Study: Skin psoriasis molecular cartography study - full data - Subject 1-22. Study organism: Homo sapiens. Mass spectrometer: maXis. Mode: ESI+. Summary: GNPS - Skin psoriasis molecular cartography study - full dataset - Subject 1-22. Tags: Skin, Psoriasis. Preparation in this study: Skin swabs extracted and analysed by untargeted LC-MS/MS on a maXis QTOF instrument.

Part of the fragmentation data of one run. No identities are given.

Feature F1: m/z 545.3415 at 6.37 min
545.3456 → 100
227.1274 → 27
543.3271 → 24
357.2277 → 17
189.1120 → 14
527.3246 → 14
403.2431 → 11
371.2372 → 10
213.1105 → 8
345.2078 → 8
509.3433 → 7
383.2015 → 7
163.0744 → 7
401.2122 → 7
365.1366 → 7
528.3207 → 7
372.2440 → 6
99.0415 → 6
331.2272 → 6
542.3806 → 6
451.3667 → 6
149.0974 → 6

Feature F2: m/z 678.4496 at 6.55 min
678.4475 → 100
133.0850 → 57
247.2039 → 54
291.2292 → 46
635.3450 → 35
177.1117 → 32
676.4066 → 29
365.1345 → 27
675.4397 → 22
131.0713 → 22
366.1414 → 21
159.1133 → 21
337.0989 → 20
407.2032 → 20
178.1167 → 19
383.2063 → 17
241.1609 → 16
223.1417 → 16
433.3037 → 16
335.1413 → 16
469.3276 → 16
661.4058 → 15

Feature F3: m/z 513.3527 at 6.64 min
513.3561 → 100
511.3362 → 30
265.0873 → 27
364.1548 → 13
309.0737 → 13
227.1300 → 11
497.3459 → 11
495.3573 → 8
133.0975 → 7
495.3346 → 7
237.0888 → 6
245.1405 → 6
493.3674 → 6
397.2631 → 5
266.0865 → 5
494.2907 → 5
493.3201 → 5
165.0915 → 5
131.0683 → 5
125.0952 → 4
291.2361 → 4
511.2776 → 4

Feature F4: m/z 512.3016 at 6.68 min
265.0855 → 100
309.0768 → 47
364.1533 → 32
494.2889 → 23
266.0913 → 22
253.0849 → 20
237.0905 → 20
512.3056 → 16
235.0763 → 13
495.2945 → 11
234.0652 → 10
281.0832 → 10
310.0779 → 9
263.0690 → 8
365.1613 → 8
397.2724 → 7
509.3405 → 7
227.1307 → 6
165.0542 → 6
151.0759 → 6
421.2038 → 6
264.0761 → 5

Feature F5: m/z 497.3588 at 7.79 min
497.3594 → 100
495.3342 → 39
381.2761 → 28
382.2776 → 7
439.3267 → 6
479.3886 → 6
189.1621 → 5
423.2901 → 4
283.1779 → 4
481.3504 → 3
465.3393 → 3
245.1366 → 3
479.3436 → 3
419.3751 → 3
170.1151 → 3
463.3184 → 3
480.3922 → 3
95.0476 → 2
440.3141 → 2
313.2735 → 2
80.0547 → 2
494.3523 → 2

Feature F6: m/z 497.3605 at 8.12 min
495.3643 → 100
497.3620 → 78
381.2746 → 38
379.2614 → 12
87.0439 → 9
494.4059 → 9
313.2723 → 8
481.3652 → 8
382.2787 → 7
439.3209 → 7
133.0862 → 6
465.3327 → 6
380.2625 → 5
483.3661 → 5
423.2845 → 4
177.1107 → 4
245.1377 → 4
189.1153 → 3
438.3055 → 3
466.3342 → 3
243.1228 → 3
465.3663 → 3

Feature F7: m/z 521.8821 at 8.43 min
173.1539 → 100
115.1106 → 70
231.1960 → 45
117.0919 → 41
519.3671 → 35
214.1571 → 33
81.0318 → 29
520.3636 → 29
175.1308 → 25
101.0964 → 21
307.2469 → 21
185.1337 → 19
243.1773 → 18
371.2424 → 17
233.1725 → 17
174.1560 → 14
249.2068 → 14
347.2805 → 14
147.0997 → 12
115.0724 → 12
272.1949 → 11
501.3351 → 11

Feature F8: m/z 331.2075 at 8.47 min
331.2086 → 100
149.0589 → 12
329.1928 → 6
313.2906 → 3
131.0854 → 2
174.1160 → 2
157.1039 → 2
106.0350 → 2
117.0718 → 2
329.3178 → 2
211.1388 → 2
105.0352 → 2
165.0949 → 2
150.0650 → 2
295.2289 → 2
77.0055 → 1
186.0617 → 1
149.0979 → 1
295.2753 → 1
255.1633 → 1
267.1546 → 1
279.2343 → 1

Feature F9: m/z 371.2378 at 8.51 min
371.2391 → 100
129.0532 → 17
147.0647 → 9
101.0581 → 9
329.1971 → 6
353.3113 → 3
369.4230 → 3
369.2226 → 3
330.1941 → 3
103.0736 → 2
163.0750 → 2
153.1614 → 2
111.0412 → 2
145.1043 → 2
351.2040 → 2
149.0598 → 2
127.1508 → 2
285.0177 → 2
129.1016 → 2
288.2689 → 2
369.2837 → 2
130.0593 → 1
